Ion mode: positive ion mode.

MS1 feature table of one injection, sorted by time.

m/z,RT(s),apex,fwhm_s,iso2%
334.804,1085,1.6e1,5,-
230.897,1085,1.3e1,7,-
102.095,1085,1.3e1,10,-
125.976,1085,1.1e1,4,-
410.776,1086,1.5e1,5,-
263.881,1086,4.1e1,7,-
318.800,1086,3.6e1,14,-
172.001,1086,3.3e1,2,-
334.886,1086,1.4e1,4,-
512.834,1086,1.2e1,4,-
117.937,1086,1.2e1,3,-
100.936,1086,8.6e0,6,-
160.993,1086,8.4e0,5,-
453.790,1087,2.6e1,3,-
153.010,1087,1.4e1,6,-
184.990,1087,2.1e1,9,-
183.996,1087,1.8e1,6,-
478.735,1087,1.2e1,7,-
115.972,1088,3.8e1,6,-
139.000,1088,1.3e1,4,-
165.451,1088,9.1e0,4,-
193.928,1088,2.1e1,7,-
364.805,1088,1.6e1,7,-
153.956,1089,9.1e0,4,-
253.851,1089,5.1e0,4,-
151.952,1089,7.1e0,4,-
109.024,1089,6.7e0,8,-
125.474,1089,6.1e0,5,-
464.726,1090,8.1e0,7,-
525.714,1090,7.1e0,3,-
415.750,1090,7.1e0,5,-
112.963,1091,2.7e1,4,-
117.965,1091,1.9e1,7,-
248.874,1091,1.7e1,3,-
108.964,1091,1.0e1,6,-
137.963,1091,8.4e0,4,-
277.878,1091,8.4e0,5,-
165.456,1091,1.0e1,7,-
256.890,1092,1.8e1,3,-
138.971,1092,8.1e0,3,-
421.831,1092,7.1e0,5,-
176.983,1092,7.1e0,3,-
310.854,1092,7.1e0,5,-
241.887,1092,2.3e1,6,-
293.860,1092,1.9e1,4,-
145.965,1092,1.9e1,4,-
301.892,1092,8.1e0,6,-
105.961,1093,7.1e0,4,-
318.806,1093,2.1e1,2,-
111.974,1094,4.4e1,11,-
185.993,1094,2.9e1,3,-
131.936,1094,1.5e1,4,-
131.978,1094,1.4e1,4,-
525.723,1094,6.1e0,3,-
111.028,1094,2.5e1,4,-
102.100,1095,1.1e1,3,-
257.897,1095,6.1e0,5,-
118.950,1095,1.7e1,3,-
193.924,1096,2.1e1,4,-
363.799,1097,3.3e1,5,-
201.014,1097,2.8e1,8,-
259.901,1097,2.4e1,5,-
276.908,1097,1.5e1,5,-
149.961,1097,1.5e1,10,-
107.077,1097,6.1e0,4,-
147.967,1098,1.0e1,4,-
193.931,1098,2.2e1,3,-
112.022,1098,1.0e1,5,-
176.977,1098,9.1e0,5,-
117.941,1099,2.0e1,3,-
263.873,1099,3.1e1,6,-
100.933,1099,1.1e1,6,-
181.004,1100,7.1e0,3,-
111.024,1100,1.5e1,4,-
145.932,1101,2.1e1,13,-
241.892,1102,2.1e1,3,-
160.991,1102,1.4e1,6,-
151.954,1102,6.1e0,3,-
293.865,1103,1.3e1,3,-
138.978,1103,7.4e0,5,-
107.954,1103,6.1e0,3,-
193.929,1103,1.9e1,5,-
285.898,1103,7.7e0,3,-
287.893,1104,2.4e1,3,-
111.027,1104,1.3e1,4,-
156.972,1104,1.1e1,5,-
145.945,1104,3.3e1,4,-
118.950,1104,3.1e1,5,-
111.976,1104,2.7e1,6,-
114.971,1105,2.5e1,9,-
131.937,1105,7.1e0,4,-
186.964,1106,3.7e1,6,-
102.949,1106,6.4e0,5,-
161.000,1108,1.1e1,4,-
112.959,1108,1.0e1,3,-
141.000,1108,8.1e0,5,-
117.937,1109,1.8e1,6,-
246.874,1110,3.6e1,15,-
107.078,1110,9.1e0,2,-
406.815,1110,8.1e0,9,-
159.975,1111,2.7e1,7,-
408.793,1111,2.0e1,3,-
163.941,1112,1.0e1,6,-
135.952,1112,2.4e1,9,-
102.099,1112,1.3e1,5,-
111.976,1113,1.8e1,5,-
107.960,1113,8.1e0,3,-
130.970,1114,3.6e1,9,-
145.937,1114,2.5e1,5,-
318.810,1114,7.1e0,5,-
126.971,1115,6.1e0,3,-
155.005,1115,3.1e1,5,-
201.019,1115,1.5e1,3,-
111.030,1115,6.1e0,4,-
158.004,1116,6.1e0,5,-
114.975,1116,1.5e1,8,-
102.095,1116,1.2e1,5,-
154.971,1116,1.1e1,5,-
276.904,1116,8.1e0,2,-
107.957,1118,8.1e0,4,-
186.970,1119,3.0e1,6,-
100.938,1119,1.7e1,7,-
107.954,1119,9.7e0,3,-
160.989,1119,1.6e1,5,-
453.790,1120,6.1e0,5,-
202.033,1121,6.6e0,4,-
155.005,1121,2.8e1,5,-
115.967,1121,7.6e0,4,-
137.969,1123,6.1e0,5,-
139.970,1123,3.9e1,13,-
193.925,1123,1.3e1,5,-
101.970,1123,8.1e0,4,-
130.975,1124,2.8e1,5,-
144.980,1124,7.4e0,4,-
258.899,1124,2.8e1,4,-
263.881,1125,1.6e1,11,-
107.072,1125,7.6e0,4,-
131.985,1125,7.1e0,6,-
155.009,1126,3.6e1,3,-
453.792,1126,8.1e0,3,-
135.950,1127,3.1e1,8,-
101.966,1127,8.1e0,4,-
145.936,1127,2.1e1,3,-
115.969,1127,9.1e0,5,-
185.991,1128,1.9e1,8,-
220.045,1128,9.8e0,3,-
186.961,1130,2.2e1,5,-
144.961,1130,9.5e0,5,-
155.008,1130,2.8e1,11,-
303.905,1130,8.1e0,6,-
116.952,1131,6.1e0,5,-
130.972,1131,2.4e1,4,-
154.975,1131,9.1e0,5,-
107.955,1132,1.7e1,16,-
193.931,1132,1.0e1,7,-
512.840,1133,7.1e0,5,-
100.938,1134,1.6e1,2,-
140.988,1135,7.9e0,4,-
160.995,1135,1.6e1,7,-
159.973,1137,1.4e1,10,-
139.969,1138,2.7e1,8,-
140.964,1138,7.1e0,3,-
291.869,1138,6.1e0,5,-
145.936,1138,3.7e1,6,-
135.951,1139,3.5e1,11,-
184.988,1139,8.1e0,3,-
146.945,1140,1.9e1,9,-
142.966,1140,2.5e1,5,-
114.968,1141,9.8e0,4,-
177.992,1142,6.1e0,3,-
128.959,1143,3.1e1,9,-
100.940,1143,1.7e1,5,-
220.052,1143,8.1e0,9,-
145.936,1144,3.0e1,3,-
111.037,1144,8.1e0,4,-
201.014,1145,1.3e1,3,-
114.971,1146,9.9e0,4,-
101.967,1146,8.1e0,4,-
149.962,1146,5.3e0,8,-
116.960,1147,6.1e0,4,-
142.967,1147,2.5e1,4,-
160.997,1148,1.9e1,5,-
143.964,1149,3.3e1,6,-
139.971,1149,2.4e1,6,-
163.946,1149,1.2e1,4,-
107.956,1150,1.7e1,3,-
195.922,1150,6.1e0,4,-
102.950,1150,6.1e0,4,-
160.992,1150,1.6e1,4,-
186.966,1151,1.2e1,3,-
107.951,1152,1.0e1,4,-
408.793,1152,8.1e0,5,-
159.972,1153,1.4e1,7,-
143.969,1154,2.8e1,10,-
156.976,1154,5.1e0,5,-
182.975,1154,7.4e0,3,-
145.938,1155,3.8e1,4,-
158.966,1156,4.0e1,7,-
130.973,1156,1.7e1,7,-
107.955,1157,1.2e1,3,-
118.947,1157,4.1e1,14,-
163.948,1158,1.4e1,10,-
146.944,1158,1.2e1,4,-
135.949,1159,3.7e1,7,-
201.020,1159,1.3e1,5,-
160.995,1159,1.8e1,5,-
128.956,1160,2.7e1,6,-
107.958,1160,1.7e1,9,-
102.095,1161,1.2e1,5,-
112.960,1161,5.1e0,2,-
408.801,1162,1.1e1,4,-
116.950,1162,5.4e0,4,-
144.965,1162,9.5e0,4,-
140.965,1162,7.1e0,4,-
185.991,1163,1.4e1,9,-
107.072,1163,6.1e0,3,-
142.967,1164,2.7e1,5,-
139.966,1165,1.5e1,4,-
